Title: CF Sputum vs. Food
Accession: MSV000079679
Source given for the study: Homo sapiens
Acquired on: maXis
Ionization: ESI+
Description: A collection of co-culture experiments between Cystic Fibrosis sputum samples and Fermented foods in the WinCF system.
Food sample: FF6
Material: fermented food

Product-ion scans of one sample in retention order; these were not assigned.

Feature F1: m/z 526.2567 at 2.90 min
127.085 29, 155.078 25, 189.089 22, 191.025 22, 197.123 21, 214.129 18, 215.144 19, 228.982 22, 244.129 18, 245.116 53, 286.140 99, 286.187 19, 287.152 19, 290.156 21, 310.177 22, 330.677 22, 334.654 20, 342.168 100, 343.165 98, 344.164 41, 354.152 24, 355.189 19, 356.674 18, 374.444 23, 383.196 23, 383.685 31, 384.196 35, 384.687 27, 410.217 23, 412.306 22, 454.228 19, 472.144 21, 479.724 18, 481.255 64, 494.230 20, 502.778 19

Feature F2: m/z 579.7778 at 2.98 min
75.081 18, 86.059 21, 127.037 19, 130.105 16, 131.075 17, 184.105 19, 187.105 30, 189.085 100, 230.150 18, 231.140 21, 244.129 21, 264.145 23, 271.055 17, 272.179 17, 289.073 23, 291.081 16, 310.177 21, 311.175 17, 315.114 18, 366.033 15, 366.177 15, 403.050 19, 407.227 39, 438.479 17, 444.322 18, 449.727 15, 462.731 16, 465.086 17, 472.281 16, 486.719 15, 489.174 17, 489.248 18, 496.743 20, 506.241 18, 506.733 17, 577.266 16

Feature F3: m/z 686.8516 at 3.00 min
155.084 21, 189.085 14, 195.087 12, 202.192 15, 210.117 14, 217.069 13, 286.138 75, 337.069 12, 343.156 19, 371.185 14, 390.899 13, 410.189 13, 410.253 12, 412.236 12, 427.165 13, 457.946 12, 476.911 12, 486.750 13, 488.690 13, 501.771 13, 507.070 13, 517.214 13, 518.734 14, 524.582 12, 527.253 12, 535.287 12, 544.792 14, 545.283 13, 570.295 14, 584.267 14, 585.274 14, 592.816 33, 649.342 12, 666.757 13, 683.834 13, 686.852 100

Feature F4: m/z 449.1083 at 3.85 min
110.075 16, 112.071 17, 120.080 13, 134.101 12, 143.119 13, 149.015 11, 154.908 14, 161.134 12, 163.126 14, 166.023 12, 167.106 12, 171.074 14, 177.066 17, 185.212 13, 199.137 11, 213.122 12, 222.017 12, 222.148 13, 243.284 13, 261.011 12, 265.041 17, 272.005 14, 287.052 100, 287.092 14, 287.743 13, 288.056 28, 305.961 11, 309.144 16, 316.952 16, 319.192 13, 330.152 12, 331.219 11, 342.238 12, 375.013 14, 409.267 15, 440.897 11

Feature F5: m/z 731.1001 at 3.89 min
130.062 7, 173.123 7, 174.150 8, 188.102 9, 190.854 8, 200.058 8, 261.018 7, 287.080 9, 301.141 8, 312.161 10, 315.099 7, 317.062 9, 330.666 8, 353.169 8, 355.068 21, 355.162 8, 358.237 8, 373.806 7, 375.091 8, 377.044 100, 378.047 44, 379.053 12, 380.038 7, 382.239 7, 389.156 8, 396.057 7, 399.038 7, 450.959 9, 486.088 10, 486.522 7, 501.820 7, 512.060 9, 517.178 8, 531.406 7, 552.736 8, 600.867 7

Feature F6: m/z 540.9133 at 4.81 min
107.051 12, 120.082 11, 153.002 26, 160.907 12, 182.071 16, 200.957 17, 202.952 21, 210.067 22, 214.037 11, 218.142 13, 226.059 18, 246.916 11, 262.075 11, 264.278 13, 272.192 11, 299.098 11, 319.228 11, 337.215 13, 352.198 11, 352.949 59, 353.224 11, 354.945 100, 356.940 11, 362.047 11, 370.955 11, 379.031 64, 380.036 24, 381.032 49, 383.981 13, 442.806 11, 444.921 13, 469.142 12, 492.971 13, 497.789 11, 538.915 40, 540.916 53

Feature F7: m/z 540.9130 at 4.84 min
97.083 11, 130.060 12, 140.075 12, 152.999 35, 154.992 10, 164.006 12, 181.062 16, 200.959 16, 201.960 18, 202.951 12, 210.069 23, 226.076 13, 260.989 14, 267.289 13, 269.141 10, 269.970 11, 273.072 12, 299.105 36, 308.802 11, 341.246 11, 352.946 100, 353.953 25, 354.946 91, 355.944 19, 365.026 12, 374.956 12, 379.034 64, 380.039 18, 381.030 57, 382.034 17, 412.282 13, 428.900 12, 444.926 13, 464.872 14, 538.915 29, 540.912 40

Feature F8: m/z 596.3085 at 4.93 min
131.084 14, 148.121 11, 155.017 11, 155.083 14, 158.093 18, 164.911 10, 200.080 15, 214.113 11, 215.136 12, 277.806 20, 309.235 19, 337.254 13, 338.249 18, 353.226 19, 370.232 14, 395.159 13, 412.286 36, 436.729 15, 438.209 11, 457.287 13, 464.299 11, 467.851 13, 476.390 14, 482.287 12, 486.262 11, 488.293 18, 503.165 13, 504.265 100, 505.270 36, 508.272 11, 513.752 11, 522.275 18, 538.910 11, 555.234 12, 555.290 12, 569.389 12

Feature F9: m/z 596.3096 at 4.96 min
89.059 9, 91.051 9, 105.074 10, 129.109 11, 132.097 10, 147.111 9, 157.103 9, 158.078 10, 184.988 9, 213.157 17, 221.124 11, 237.147 11, 266.170 10, 275.967 11, 295.165 9, 320.949 9, 329.784 10, 337.248 14, 351.210 10, 351.251 9, 382.966 9, 395.226 8, 408.889 9, 412.285 42, 413.282 13, 420.988 10, 430.295 18, 504.264 100, 505.265 34, 510.274 12, 518.820 10, 520.229 10, 522.275 15, 538.910 15, 540.901 11, 593.352 10

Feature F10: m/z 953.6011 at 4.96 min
339.211 13, 369.234 11, 412.281 10, 413.282 11, 428.843 10, 448.307 25, 449.302 27, 450.376 11, 466.320 35, 466.369 10, 467.322 38, 468.315 10, 469.323 13, 484.347 10, 488.296 100, 489.299 80, 490.296 16, 506.278 12, 506.931 13, 507.321 10, 510.272 12, 515.245 13, 538.920 11, 562.886 11, 605.407 12, 608.212 12, 624.230 18, 626.203 10, 723.542 13, 752.224 10, 757.308 10, 805.958 12, 865.242 10, 891.849 10, 932.491 12, 934.659 10

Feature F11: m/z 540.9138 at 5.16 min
121.030 6, 122.037 4, 153.000 37, 155.002 8, 174.954 5, 181.065 10, 182.072 6, 200.953 21, 202.952 13, 209.061 8, 210.067 39, 211.068 4, 290.982 4, 352.947 81, 353.952 7, 354.946 86, 354.997 8, 355.946 17, 356.939 4, 379.033 100, 380.035 33, 381.031 92, 382.034 20, 409.810 4, 442.931 4, 444.930 9, 445.931 6, 446.921 4, 456.946 6, 459.945 8, 538.915 21, 540.915 47

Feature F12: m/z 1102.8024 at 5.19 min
465.489 4, 484.923 4, 538.917 4, 539.919 7, 540.913 58, 541.915 27, 542.910 79, 543.017 5, 543.913 26, 544.910 7, 560.898 58, 560.968 5, 561.905 16, 562.896 100, 563.898 37, 564.893 54, 565.890 9, 566.885 5, 566.935 4, 580.904 7

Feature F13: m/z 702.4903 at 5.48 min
121.095 10, 143.982 13, 217.072 14, 228.179 10, 249.123 13, 258.167 10, 276.039 14, 277.183 11, 288.185 12, 288.289 100, 288.918 11, 289.296 26, 317.143 10, 323.061 10, 331.099 12, 336.941 11, 337.273 13, 384.917 11, 385.811 10, 391.902 11, 420.244 10, 431.296 18, 436.911 12, 437.194 12, 441.878 15, 469.030 12, 475.107 13, 489.262 12, 505.156 11, 510.096 11, 549.972 12, 577.247 11, 603.505 11, 605.548 12, 664.316 10, 670.468 12

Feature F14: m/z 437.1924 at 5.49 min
61.924 14, 94.059 11, 109.097 9, 110.090 12, 124.936 11, 136.929 13, 157.083 12, 185.088 10, 198.957 13, 202.959 12, 203.109 10, 222.151 13, 232.141 14, 237.144 15, 244.265 12, 251.059 17, 253.107 12, 262.101 12, 275.089 15, 278.124 9, 294.991 13, 299.164 11, 301.192 12, 302.954 11, 303.068 10, 303.121 14, 307.099 10, 311.859 9, 315.153 15, 318.092 18, 368.257 10, 375.256 11, 393.304 13, 394.239 10, 435.272 11, 437.189 100

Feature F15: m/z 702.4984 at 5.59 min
91.053 6, 99.044 4, 123.050 5, 178.113 5, 184.074 10, 223.133 4, 288.288 100, 289.293 16, 290.297 10, 308.072 5, 336.179 4, 352.952 4, 431.279 5, 437.203 4, 465.189 4, 472.295 5, 475.038 5, 496.849 5, 507.509 4, 528.912 5, 531.846 5, 582.489 4, 628.976 5

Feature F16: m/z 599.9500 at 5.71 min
153.001 14, 159.112 8, 183.162 9, 186.163 10, 202.950 8, 264.948 8, 289.283 14, 312.049 8, 314.180 8, 338.223 8, 341.209 11, 352.946 39, 353.954 9, 354.946 28, 358.892 8, 368.235 9, 379.037 20, 381.032 20, 393.229 8, 416.234 9, 437.190 8, 438.883 8, 456.072 10, 457.938 8, 509.423 11, 526.063 8, 538.917 49, 539.922 29, 539.973 8, 540.033 10, 540.911 100, 540.973 8, 541.914 28, 542.911 52, 542.982 13, 563.287 8

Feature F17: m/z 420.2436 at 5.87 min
90.032 21, 120.091 26, 129.100 25, 130.044 30, 130.995 18, 133.040 19, 136.985 25, 142.936 21, 150.072 20, 151.004 22, 164.947 32, 171.141 21, 175.114 21, 199.985 33, 213.944 38, 221.148 26, 228.978 18, 241.115 19, 246.120 22, 251.162 21, 263.097 22, 296.146 24, 304.281 18, 308.023 18, 309.190 22, 310.271 24, 321.174 22, 323.193 17, 328.209 19, 331.230 22, 338.205 17, 362.214 29, 376.277 18, 377.296 25, 391.159 31, 420.242 100

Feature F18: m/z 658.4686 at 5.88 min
100.073 13, 116.073 13, 119.082 10, 158.083 14, 182.933 11, 189.112 14, 205.011 12, 244.264 100, 245.271 17, 246.242 14, 255.164 10, 263.164 13, 263.194 10, 283.273 11, 287.120 11, 293.957 10, 310.905 9, 314.945 11, 333.168 9, 337.102 12, 355.301 12, 359.141 13, 392.650 11, 419.239 19, 420.245 10, 432.998 10, 433.942 10, 439.042 12, 451.267 10, 453.906 11, 457.011 12, 468.862 13, 475.207 11, 526.861 10, 600.365 14, 654.603 13

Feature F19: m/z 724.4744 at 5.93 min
437.194 100, 437.253 5, 438.196 26, 439.201 11

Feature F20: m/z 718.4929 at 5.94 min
83.050 11, 105.898 12, 110.075 13, 134.089 9, 142.051 10, 147.063 14, 184.074 11, 202.950 12, 220.111 9, 223.023 10, 239.236 13, 288.287 27, 297.245 11, 302.273 12, 302.301 11, 304.285 100, 304.323 9, 305.285 13, 310.267 13, 335.938 10, 374.171 12, 385.889 10, 390.196 9, 403.007 12, 403.297 10, 421.249 10, 437.192 17, 440.805 10, 460.779 10, 534.972 12, 556.790 10, 571.292 10, 576.746 11, 577.521 23, 578.516 13, 622.988 11

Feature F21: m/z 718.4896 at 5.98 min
95.088 4, 184.076 10, 280.336 4, 288.294 7, 303.247 4, 304.284 100, 305.289 24, 306.291 5, 323.222 4, 339.253 5, 380.915 4, 437.190 8, 438.204 6, 439.152 5, 455.186 4, 577.515 5, 578.518 6

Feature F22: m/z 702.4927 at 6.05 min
137.129 4, 268.264 16, 269.266 7, 286.273 30, 287.279 7, 288.179 4, 288.290 100, 289.185 7, 289.291 18, 302.865 4, 415.294 4, 437.196 6, 530.092 4, 552.792 4

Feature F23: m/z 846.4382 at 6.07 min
111.051 21, 112.088 13, 119.085 27, 119.108 13, 120.088 26, 135.001 12, 135.084 25, 187.102 12, 208.037 12, 208.909 15, 239.104 12, 245.070 13, 268.264 17, 273.161 15, 281.132 26, 281.156 12, 316.283 12, 321.209 13, 337.273 15, 353.292 14, 415.210 67, 415.305 20, 416.223 24, 417.214 13, 418.951 11, 425.983 14, 432.080 12, 437.196 100, 438.199 12, 446.159 12, 453.186 12, 484.897 11, 510.177 18, 590.330 12, 659.604 12, 688.328 11

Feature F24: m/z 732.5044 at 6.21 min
184.071 6, 281.144 4, 282.279 12, 300.289 12, 301.293 5, 316.321 90, 317.324 18, 318.301 100, 319.304 24, 320.309 6, 437.194 28

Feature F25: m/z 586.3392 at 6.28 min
135.007 12, 174.935 11, 195.138 9, 205.117 11, 249.255 10, 253.272 11, 254.292 12, 256.857 9, 270.277 9, 287.285 14, 288.290 9, 298.803 13, 304.281 10, 305.117 9, 308.296 24, 318.298 20, 321.199 10, 326.305 100, 327.305 14, 335.234 9, 340.303 9, 353.015 11, 363.247 16, 367.210 10, 397.130 9, 398.275 9, 400.918 12, 437.208 12, 441.996 9, 445.266 10, 467.164 12, 470.193 10, 488.316 10, 496.225 9, 504.960 11, 544.207 9

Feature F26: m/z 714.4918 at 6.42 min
107.086 8, 167.031 7, 184.070 8, 185.074 6, 197.080 6, 203.052 7, 247.244 7, 249.205 7, 265.262 7, 277.170 9, 281.146 6, 282.279 100, 282.326 15, 283.282 42, 284.254 8, 284.290 7, 300.291 26, 301.299 8, 316.322 6, 317.164 6, 321.238 7, 335.246 7, 336.161 8, 358.135 7, 361.234 7, 368.128 7, 381.190 6, 396.057 9, 437.032 6, 437.194 26, 462.278 7, 473.163 6, 527.103 7, 616.876 7, 624.294 6, 627.203 6

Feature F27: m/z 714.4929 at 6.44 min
108.090 6, 132.076 7, 135.076 5, 142.936 6, 153.934 6, 184.069 6, 207.177 5, 211.214 6, 232.193 6, 252.266 12, 252.299 6, 282.279 100, 283.282 28, 284.150 6, 291.112 5, 294.271 5, 300.291 18, 300.896 6, 302.302 11, 316.327 10, 333.237 6, 363.937 5, 417.179 6, 419.272 7, 437.192 9, 438.196 11, 459.066 6, 460.267 5, 462.894 6, 473.777 5, 505.241 6, 517.074 5, 574.704 5, 577.518 7, 604.145 5, 699.281 5

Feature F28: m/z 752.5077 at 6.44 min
119.098 9, 185.066 7, 209.113 6, 216.999 7, 259.018 7, 265.067 6, 316.107 7, 319.189 8, 334.344 6, 335.192 7, 335.221 14, 335.316 6, 337.233 12, 338.162 8, 338.295 7, 339.372 6, 359.107 6, 414.411 9, 415.224 7, 437.195 100, 437.245 8, 438.196 40, 438.275 7, 438.304 8, 438.692 7, 451.189 8, 453.384 8, 483.150 6, 491.291 7, 510.311 6, 515.272 6, 561.486 7, 580.533 8, 607.565 11, 696.634 6, 716.421 6

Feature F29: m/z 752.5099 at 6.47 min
143.119 12, 156.078 20, 184.072 30, 281.286 18, 292.266 15, 304.188 12, 323.272 14, 337.193 12, 337.233 14, 338.241 13, 338.302 17, 339.251 13, 374.867 13, 396.279 12, 404.823 19, 414.982 12, 437.192 100, 438.195 84, 440.321 16, 443.397 14, 451.107 14, 452.408 12, 463.194 14, 475.137 14, 484.188 13, 486.290 12, 489.165 13, 490.142 13, 494.496 22, 496.464 15, 545.326 16, 556.378 13, 574.376 13, 577.505 12, 599.138 14, 628.194 12

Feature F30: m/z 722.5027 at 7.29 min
123.107 20, 133.084 57, 147.081 18, 175.096 20, 184.073 100, 185.079 45, 194.037 18, 209.118 16, 210.121 29, 214.998 17, 221.139 17, 239.234 25, 247.203 62, 284.194 16, 291.232 27, 293.259 17, 301.203 18, 317.254 36, 323.251 18, 342.306 19, 369.212 17, 384.208 16, 405.208 19, 420.185 19, 421.196 17, 421.227 26, 423.136 19, 491.304 17, 529.337 18, 575.553 18, 577.516 31, 578.523 52, 579.527 41, 592.563 26, 623.306 24, 722.506 25

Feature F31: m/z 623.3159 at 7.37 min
76.085 15, 184.075 31, 185.072 13, 203.063 12, 209.136 13, 247.216 12, 258.273 10, 265.009 28, 279.194 12, 283.018 60, 289.219 11, 291.794 11, 293.171 14, 293.246 13, 294.210 12, 301.139 16, 312.326 11, 317.209 12, 323.229 10, 327.126 11, 339.248 11, 341.309 24, 345.322 12, 346.159 13, 349.247 12, 351.245 14, 352.247 12, 363.282 11, 443.251 34, 463.271 12, 483.362 11, 519.210 11, 526.292 14, 587.470 12, 619.318 11, 623.318 100

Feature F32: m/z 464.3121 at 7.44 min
54.982 76, 79.054 67, 96.926 58, 100.011 80, 110.071 55, 111.091 65, 128.043 59, 130.082 63, 131.084 87, 135.083 74, 137.040 71, 137.129 67, 163.037 59, 171.112 72, 177.106 74, 183.127 73, 184.073 86, 186.090 56, 191.121 100, 199.095 72, 215.085 70, 263.200 62, 275.155 64, 283.152 78, 284.975 62, 289.181 66, 292.201 58, 329.152 58, 353.097 73, 377.349 70, 378.196 86, 380.856 77, 389.854 71, 399.287 57, 405.247 77, 447.281 65

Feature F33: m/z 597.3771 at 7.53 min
89.059 7, 111.081 6, 123.066 6, 125.114 7, 149.025 6, 164.935 7, 166.888 6, 262.224 6, 268.307 7, 270.278 6, 279.230 10, 283.172 6, 287.208 8, 290.177 6, 293.213 6, 293.287 6, 295.229 6, 301.143 74, 303.151 6, 313.216 6, 315.203 6, 317.115 8, 317.208 21, 318.870 5, 319.132 7, 319.176 9, 319.225 91, 319.265 10, 320.228 16, 321.200 6, 321.237 15, 323.264 6, 328.184 6, 342.164 6, 367.336 7, 595.382 100

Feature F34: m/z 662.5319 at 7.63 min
97.107 10, 149.131 10, 180.981 9, 184.074 15, 227.204 9, 247.238 8, 264.223 9, 264.267 33, 307.222 8, 307.288 10, 317.208 13, 319.224 100, 319.306 10, 320.226 25, 321.235 19, 323.222 8, 340.248 9, 347.260 9, 350.246 11, 352.258 9, 353.269 9, 357.354 9, 363.250 10, 365.262 15, 366.298 96, 367.298 18, 368.297 10, 374.202 12, 379.238 8, 432.262 9, 490.340 11, 493.196 8, 512.303 9, 520.509 17, 638.489 8, 642.378 10

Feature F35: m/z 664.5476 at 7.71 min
103.042 6, 123.046 6, 184.073 5, 186.074 5, 240.139 6, 264.270 20, 277.194 6, 280.262 6, 283.169 6, 285.120 5, 314.244 6, 319.147 5, 319.221 21, 320.227 9, 321.204 5, 321.240 50, 322.244 7, 323.252 13, 333.226 6, 335.221 6, 338.136 5, 363.251 12, 365.235 8, 366.299 100, 367.212 5, 367.257 7, 367.301 21, 368.299 7, 368.838 5, 369.231 6, 465.348 6, 483.366 5, 502.492 12, 520.517 5, 521.509 7, 614.401 5

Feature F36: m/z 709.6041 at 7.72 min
130.087 12, 147.123 11, 184.072 32, 185.079 14, 202.034 9, 274.049 12, 299.256 10, 300.848 10, 321.236 10, 344.313 11, 349.276 10, 350.231 11, 350.272 11, 351.195 9, 363.157 11, 363.250 9, 365.177 10, 365.238 14, 365.264 13, 366.261 10, 366.299 100, 367.219 10, 367.300 25, 368.299 9, 378.270 9, 379.277 9, 401.193 10, 433.229 11, 443.163 11, 505.286 9, 539.853 9, 583.300 9, 603.516 9, 605.065 10, 674.382 11, 707.483 9

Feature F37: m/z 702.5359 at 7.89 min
110.102 10, 126.058 9, 133.081 19, 133.102 14, 134.099 9, 138.052 9, 165.087 9, 177.108 17, 184.073 100, 185.077 16, 204.085 9, 212.226 11, 221.145 12, 264.267 9, 292.688 12, 301.213 11, 339.303 12, 359.190 11, 372.316 9, 374.083 9, 374.267 9, 376.239 10, 377.260 21, 383.324 10, 389.274 10, 389.306 9, 407.236 10, 421.315 9, 448.325 9, 462.796 9, 477.276 10, 563.549 15, 564.531 9, 603.561 11, 695.020 10, 702.539 13

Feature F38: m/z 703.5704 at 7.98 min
74.038 7, 83.085 5, 98.986 6, 102.027 7, 125.000 5, 133.092 9, 154.088 6, 155.009 6, 168.063 5, 176.105 6, 177.115 7, 184.074 100, 184.105 9, 185.082 6, 250.128 5, 262.910 6, 304.264 8, 322.248 9, 325.271 16, 335.255 10, 341.296 6, 349.174 5, 349.237 17, 349.271 10, 350.268 13, 351.203 5, 351.259 6, 363.248 7, 365.232 6, 377.267 6, 379.276 5, 402.273 6, 405.294 8, 447.327 6, 563.541 8, 603.524 6

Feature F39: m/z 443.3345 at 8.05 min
86.096 17, 93.067 10, 95.049 17, 117.069 10, 127.073 12, 130.085 9, 136.090 10, 140.980 12, 142.939 13, 147.056 17, 149.134 11, 157.080 11, 164.151 11, 168.081 11, 184.070 13, 186.109 11, 221.124 11, 229.117 11, 237.224 11, 239.141 13, 244.048 10, 258.928 12, 261.066 10, 301.137 13, 306.233 10, 309.166 9, 316.164 11, 344.662 10, 354.323 11, 378.324 10, 382.305 12, 383.266 11, 399.284 11, 424.348 18, 441.316 14, 443.333 100

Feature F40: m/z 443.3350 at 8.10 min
89.110 15, 96.079 13, 97.077 13, 99.083 10, 130.087 9, 143.127 12, 145.067 10, 147.111 10, 149.136 12, 180.113 9, 183.076 9, 183.119 11, 184.076 10, 187.146 11, 212.247 11, 223.204 11, 231.016 9, 233.149 10, 242.176 10, 243.157 11, 244.253 8, 279.023 10, 303.141 10, 312.196 10, 319.370 13, 321.224 12, 336.358 13, 337.255 10, 344.326 10, 377.304 13, 380.729 10, 400.365 12, 425.331 11, 425.396 10, 441.323 9, 443.333 100
